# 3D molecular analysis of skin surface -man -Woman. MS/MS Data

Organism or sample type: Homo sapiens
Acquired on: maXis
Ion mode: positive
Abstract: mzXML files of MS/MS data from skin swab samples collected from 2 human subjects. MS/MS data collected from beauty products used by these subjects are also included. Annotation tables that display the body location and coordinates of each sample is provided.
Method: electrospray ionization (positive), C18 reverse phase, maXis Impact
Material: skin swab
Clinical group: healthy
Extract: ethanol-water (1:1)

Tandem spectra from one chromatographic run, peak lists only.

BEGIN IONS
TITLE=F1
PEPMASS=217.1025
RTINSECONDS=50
177.0068 302
200.8900 276
201.1016 207
217.1040 999
END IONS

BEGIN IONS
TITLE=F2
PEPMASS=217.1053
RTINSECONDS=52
177.1339 435
189.1261 418
189.9317 461
215.0849 316
217.1030 999
END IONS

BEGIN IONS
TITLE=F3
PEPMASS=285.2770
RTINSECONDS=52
103.0774 829
117.0931 893
118.0946 999
141.0519 787
149.1402 680
151.0054 957
173.0649 957
177.1604 744
197.1723 914
219.2115 638
221.0542 871
231.1422 787
243.2213 701
245.2338 829
249.1830 616
260.0792 680
263.1020 574
267.0033 616
END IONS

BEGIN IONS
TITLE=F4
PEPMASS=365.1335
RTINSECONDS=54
152.1472 226
184.9884 182
213.2149 166
243.0977 139
243.1746 24
257.2462 190
303.9275 123
304.3024 139
324.3678 119
333.3949 143
339.9281 234
363.3182 159
365.1318 999
END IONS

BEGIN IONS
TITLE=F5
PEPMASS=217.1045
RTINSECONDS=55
124.0066 192
199.0969 307
201.0168 243
217.1045 999
END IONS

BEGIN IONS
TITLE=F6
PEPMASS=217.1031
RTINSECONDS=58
95.3939 162
115.7959 196
117.4983 137
197.9024 171
217.1057 999
END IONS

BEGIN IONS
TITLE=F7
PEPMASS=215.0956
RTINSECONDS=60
125.9916 843
179.0729 244
196.9180 666
198.1545 710
213.1115 999
END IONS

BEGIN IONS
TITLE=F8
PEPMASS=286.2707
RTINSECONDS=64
95.0851 434
100.9846 999
169.1674 65
174.0508 206
214.0383 467
216.2014 434
248.9003 500
253.1575 337
265.2597 174
281.1577 380
284.3002 337
END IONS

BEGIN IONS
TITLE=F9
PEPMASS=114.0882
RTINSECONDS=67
113.9655 202
114.0229 112
114.0909 999
END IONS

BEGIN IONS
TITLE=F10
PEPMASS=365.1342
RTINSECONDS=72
105.0305 104
158.9660 138
159.9815 60
171.8156 92
172.1105 97
204.1273 113
209.2175 111
220.9181 68
251.1632 128
292.0406 14
323.2256 130
328.6947 104
341.2360 77
345.1295 89
365.1342 999
END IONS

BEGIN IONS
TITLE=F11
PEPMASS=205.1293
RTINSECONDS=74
77.9871 103
132.0797 336
159.0891 388
161.0002 250
178.1207 258
181.1270 52
187.9892 396
188.0725 999
END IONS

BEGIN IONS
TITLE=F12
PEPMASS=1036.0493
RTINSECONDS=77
115.0409 284
439.3746 522
491.9939 229
496.1082 266
549.7983 266
563.9117 192
768.1287 211
800.5629 174
801.8304 312
838.4270 275
846.8217 211
866.0018 119
878.0741 183
897.4479 302
922.9734 348
923.2637 128
943.9858 999
944.9556 174
END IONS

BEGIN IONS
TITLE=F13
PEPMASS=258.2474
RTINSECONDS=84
91.0322 500
135.1164 615
151.1253 230
167.1388 519
195.1764 711
223.0770 269
231.0787 999
239.1536 711
240.0409 403
241.1430 403
258.2502 711
END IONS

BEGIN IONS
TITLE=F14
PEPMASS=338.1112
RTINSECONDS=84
227.0572 565
232.0661 395
244.9970 276
253.0403 237
257.2464 579
279.0991 474
290.1153 460
314.1477 526
335.8965 79
336.1081 579
336.4110 605
338.1086 999
END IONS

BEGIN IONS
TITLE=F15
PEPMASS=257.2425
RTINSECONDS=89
139.1133 951
188.9237 143
204.7649 856
211.1538 927
211.2001 285
213.0553 999
219.9018 832
239.1507 975
255.1185 999
END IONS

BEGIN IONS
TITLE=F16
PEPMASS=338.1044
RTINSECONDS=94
155.0009 313
223.0976 491
244.9874 203
261.1908 381
275.0767 373
278.2184 305
279.2119 110
281.1375 271
285.2707 406
293.1264 339
299.3129 406
313.2026 347
323.2181 102
338.1037 999
END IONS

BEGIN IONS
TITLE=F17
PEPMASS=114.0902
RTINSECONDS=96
113.0283 211
113.1066 189
113.9668 216
114.0901 999
END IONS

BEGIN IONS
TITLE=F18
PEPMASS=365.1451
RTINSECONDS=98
135.0121 865
163.0318 999
212.0105 672
335.6992 595
361.4010 365
END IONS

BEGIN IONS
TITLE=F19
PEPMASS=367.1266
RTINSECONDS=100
180.9527 221
205.0865 279
220.0165 209
223.1154 151
364.1342 168
365.1328 999
END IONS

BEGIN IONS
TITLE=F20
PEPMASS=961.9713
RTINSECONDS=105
447.0387 198
471.2176 261
475.8866 423
482.6621 288
493.0456 378
714.3618 459
807.3809 279
861.8081 369
882.1432 378
957.9717 288
959.9438 999
END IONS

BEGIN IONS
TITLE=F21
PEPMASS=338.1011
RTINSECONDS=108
113.9911 557
172.7875 884
194.2182 115
225.1060 711
245.0001 999
293.1744 653
313.2030 500
319.3121 480
322.2602 307
END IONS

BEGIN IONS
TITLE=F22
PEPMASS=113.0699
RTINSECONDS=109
82.0947 932
94.1055 999
105.3816 200
END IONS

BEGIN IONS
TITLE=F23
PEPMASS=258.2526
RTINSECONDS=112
110.9494 819
117.8502 979
123.0841 859
137.0573 120
153.1259 699
155.1472 579
164.0703 939
192.1627 779
193.9436 759
216.0608 120
229.9906 160
238.2248 999
240.1517 579
242.0152 659
243.0443 639
256.2639 759
258.2508 999
END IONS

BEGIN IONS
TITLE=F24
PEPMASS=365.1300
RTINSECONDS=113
210.9483 27
232.9157 130
283.1569 144
304.2469 130
319.7602 81
323.2325 171
326.0584 59
329.2468 252
342.1556 198
351.3655 239
352.2727 90
353.7198 77
365.1354 999
END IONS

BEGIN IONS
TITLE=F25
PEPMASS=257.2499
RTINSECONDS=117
97.0377 557
126.8756 423
137.0993 999
138.1220 673
139.1085 615
147.9709 115
155.1349 653
185.0778 634
239.1628 730
END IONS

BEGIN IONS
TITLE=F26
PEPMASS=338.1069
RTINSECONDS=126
152.1030 825
244.9375 586
257.1024 500
268.0154 608
268.1718 955
276.0215 999
295.9101 869
325.9720 869
330.1103 825
333.0350 478
336.1332 456
336.2135 673
END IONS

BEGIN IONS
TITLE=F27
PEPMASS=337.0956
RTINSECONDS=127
112.9838 745
129.0549 818
137.1645 872
201.8642 708
216.0637 999
218.0635 291
221.1931 454
225.1147 835
230.8636 636
238.2370 254
244.9811 908
248.0592 654
263.0016 454
272.8004 654
275.1856 509
297.3499 527
313.2061 563
323.2252 472
334.8573 436
335.1342 491
END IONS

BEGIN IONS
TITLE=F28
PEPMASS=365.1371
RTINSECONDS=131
150.9125 262
156.8800 149
270.9366 340
279.0791 241
283.9882 227
286.7317 347
307.0342 319
343.2316 184
363.2084 326
365.1361 999
END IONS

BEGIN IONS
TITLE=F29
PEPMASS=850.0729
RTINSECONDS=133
114.9472 389
212.9216 333
212.9507 481
286.0076 278
299.9264 296
307.2365 407
414.9431 268
418.1522 250
432.9946 213
456.1578 55
485.0528 268
543.9902 379
656.9984 240
675.9891 287
807.9970 999
808.9825 166
END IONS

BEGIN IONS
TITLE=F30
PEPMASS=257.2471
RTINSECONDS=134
105.0285 284
115.0859 238
129.0527 394
131.0000 302
145.1158 403
153.1013 513
154.0830 367
160.0947 137
173.1565 339
186.9916 257
187.1659 477
193.9048 312
202.1783 330
203.9879 137
209.0936 422
213.1859 266
213.9159 477
215.2075 321
239.1566 293
241.0935 293
257.2458 999
END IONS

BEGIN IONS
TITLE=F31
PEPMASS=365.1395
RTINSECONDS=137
205.1266 166
207.9067 290
241.9503 186
282.1765 78
323.2290 160
327.1736 254
327.3212 212
356.1723 31
365.1388 999
END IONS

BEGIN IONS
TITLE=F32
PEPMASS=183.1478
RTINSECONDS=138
95.0462 398
97.9693 213
112.9500 444
114.9343 287
125.0639 601
140.9644 231
141.9577 999
142.9636 389
159.9681 351
167.0719 324
180.9073 287
181.0787 361
END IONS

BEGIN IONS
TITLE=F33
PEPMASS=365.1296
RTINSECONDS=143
237.0649 885
271.8643 999
275.3111 136
359.2437 522
END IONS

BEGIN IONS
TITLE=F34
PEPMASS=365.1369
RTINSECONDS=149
191.8869 441
222.9967 603
229.0288 485
232.0993 661
261.0848 646
278.2484 514
309.1127 999
317.2170 573
326.8748 735
333.2388 338
END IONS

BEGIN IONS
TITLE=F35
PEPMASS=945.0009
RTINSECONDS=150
218.9169 542
308.7454 86
417.1067 443
455.2951 528
509.3670 86
603.1049 571
619.8580 428
655.1221 200
686.3729 200
700.9455 471
702.6274 571
706.4734 614
732.7141 385
810.8741 571
820.0931 500
853.0778 400
891.1278 228
902.9846 86
941.0083 999
END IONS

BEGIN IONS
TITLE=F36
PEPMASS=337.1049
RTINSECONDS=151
107.9655 167
111.0564 56
119.0134 273
125.1351 201
188.9372 301
199.0632 95
219.0229 312
222.1385 173
223.0977 184
225.1029 151
239.0427 251
257.2462 212
257.7988 33
276.2268 89
296.1877 212
303.3103 223
316.9583 184
317.1993 156
321.3174 151
324.0346 201
331.2108 201
335.1161 206
335.2330 179
337.1031 999
END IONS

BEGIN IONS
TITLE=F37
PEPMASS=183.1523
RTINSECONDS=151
115.0795 178
115.9672 184
123.9712 36
126.9585 303
135.0955 309
141.9593 999
142.9564 250
143.8573 119
143.9552 161
147.0716 232
156.1404 184
158.8179 268
159.9638 190
END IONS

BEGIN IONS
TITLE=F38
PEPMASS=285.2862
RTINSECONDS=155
110.0269 644
118.0405 789
139.1109 532
145.1158 596
163.8640 612
167.1465 709
170.1162 789
180.0170 419
181.1591 403
187.1717 725
199.1644 838
200.8194 999
215.9878 500
222.1386 451
243.9917 644
247.0574 515
248.0125 612
265.1074 902
265.2526 660
267.0456 773
267.1627 902
267.1920 709
268.1102 500
271.1810 725
283.0197 419
283.1068 677
283.1570 580
283.2642 435
END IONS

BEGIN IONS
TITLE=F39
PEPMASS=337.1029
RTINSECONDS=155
137.0667 242
219.1349 115
244.9907 140
262.2568 83
271.0906 223
295.9823 229
298.0301 299
301.7837 216
337.1063 999
END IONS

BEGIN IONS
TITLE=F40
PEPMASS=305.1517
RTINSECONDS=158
77.8763 877
139.9619 734
154.9514 897
187.1250 306
195.0983 795
195.1512 163
215.1286 122
240.8740 673
241.2510 979
249.0258 856
256.0536 693
257.0547 755
285.2741 632
286.2868 612
287.0450 856
288.2400 367
289.1362 775
303.1300 999
END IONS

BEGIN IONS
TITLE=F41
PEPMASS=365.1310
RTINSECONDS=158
209.1195 101
241.0223 92
243.1001 108
245.8636 78
248.9567 101
258.2559 99
281.1475 68
283.0932 87
324.2316 96
365.1365 999
END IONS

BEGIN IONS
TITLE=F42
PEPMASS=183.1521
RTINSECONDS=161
97.9674 256
98.9707 119
99.0677 287
115.9674 206
116.9705 231
125.0796 225
130.9773 250
131.9746 244
137.0947 269
140.9504 275
141.9587 999
143.9960 300
156.1331 300
156.1530 319
159.9765 231
163.1463 212
END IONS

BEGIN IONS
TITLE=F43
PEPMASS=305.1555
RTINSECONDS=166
74.9656 99
87.0062 76
101.0546 99
135.0099 71
137.0610 84
145.0319 97
151.0372 93
157.1044 93
171.0233 93
191.0304 58
195.9500 69
199.0885 67
202.0849 69
206.0598 95
207.0695 63
209.0476 82
224.0381 112
233.1192 73
241.0811 101
251.2041 63
258.7712 93
259.0594 108
273.1195 104
285.0355 69
303.1994 67
305.1595 999
END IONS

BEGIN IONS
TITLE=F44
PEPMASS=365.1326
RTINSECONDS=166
103.0067 26
165.0201 170
181.8589 68
223.0888 162
224.8193 26
234.0440 191
251.2167 42
253.0434 166
281.0008 136
286.1017 174
306.2499 191
307.9135 140
365.1321 999
END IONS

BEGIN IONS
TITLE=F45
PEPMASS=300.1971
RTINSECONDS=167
94.0418 300
141.0708 327
144.9312 53
152.0785 310
177.1183 354
187.0542 300
212.0279 336
217.0743 327
219.2144 310
227.1021 212
227.9337 300
239.0796 354
239.2376 875
241.9162 256
257.0834 318
257.2481 999
258.2464 424
260.9658 389
261.0140 345
267.0520 283
283.1725 380
283.1808 327
283.1956 742
283.8170 230
287.0755 274
298.3565 327
END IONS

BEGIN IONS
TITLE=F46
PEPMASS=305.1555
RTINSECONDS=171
110.1459 200
122.0441 169
123.0334 131
137.0605 342
138.0588 211
139.0404 215
143.9911 50
154.1152 77
181.0466 115
185.1374 207
246.8947 108
249.1107 65
257.2527 115
305.1598 999
END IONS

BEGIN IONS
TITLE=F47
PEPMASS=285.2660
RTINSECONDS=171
98.1013 406
105.0693 484
109.9496 702
161.0708 811
187.1686 468
200.0699 624
242.7962 640
247.2451 156
253.0814 374
263.0019 749
265.1430 562
267.1627 671
269.1378 671
279.2154 999
283.0699 312
283.1480 593
END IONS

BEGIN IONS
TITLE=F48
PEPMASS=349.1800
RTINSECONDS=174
104.0456 126
111.0459 129
121.0129 91
123.0356 144
124.0111 123
135.0516 117
154.0608 117
155.0779 97
178.1207 100
185.0802 220
186.0919 132
211.0709 138
218.9257 132
239.0889 56
239.2305 108
251.1095 73
271.0284 108
273.1097 138
275.1033 103
305.0981 144
313.1219 73
324.7552 76
331.1819 85
346.0064 59
346.7695 76
349.1842 999
END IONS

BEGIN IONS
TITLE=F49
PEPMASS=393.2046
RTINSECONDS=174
149.0260 171
162.8566 191
188.1038 90
207.1040 196
218.8757 90
221.0808 266
227.0722 276
229.1132 161
237.0130 151
239.0551 196
250.1107 206
263.0826 191
279.1489 141
281.1277 125
284.1492 191
309.0638 161
309.9461 156
327.1232 296
327.2564 95
329.1603 176
335.0689 196
353.2298 141
353.3831 281
365.9256 120
390.1751 196
391.2373 161
391.2924 196
393.2092 999
END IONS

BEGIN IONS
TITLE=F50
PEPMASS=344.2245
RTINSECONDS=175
105.0355 388
107.0534 327
123.0113 310
125.0595 301
129.0731 620
133.0880 301
140.9668 353
153.0497 344
163.0751 655
176.9697 405
177.1167 904
181.0520 327
185.0797 663
186.0862 439
189.0686 276
194.0712 301
231.0998 474
233.0768 431
253.0815 370
265.1981 396
283.1670 388
284.1928 344
291.8638 319
293.1403 310
297.1134 370
300.0608 396
301.1754 327
327.2017 999
END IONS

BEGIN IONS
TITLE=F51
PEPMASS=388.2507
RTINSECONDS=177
123.0797 293
149.0204 512
171.1431 194
207.1394 431
209.1454 194
248.2726 125
254.1463 275
325.2682 194
346.0433 206
370.4012 100
370.8726 150
371.2259 999
372.2230 137
END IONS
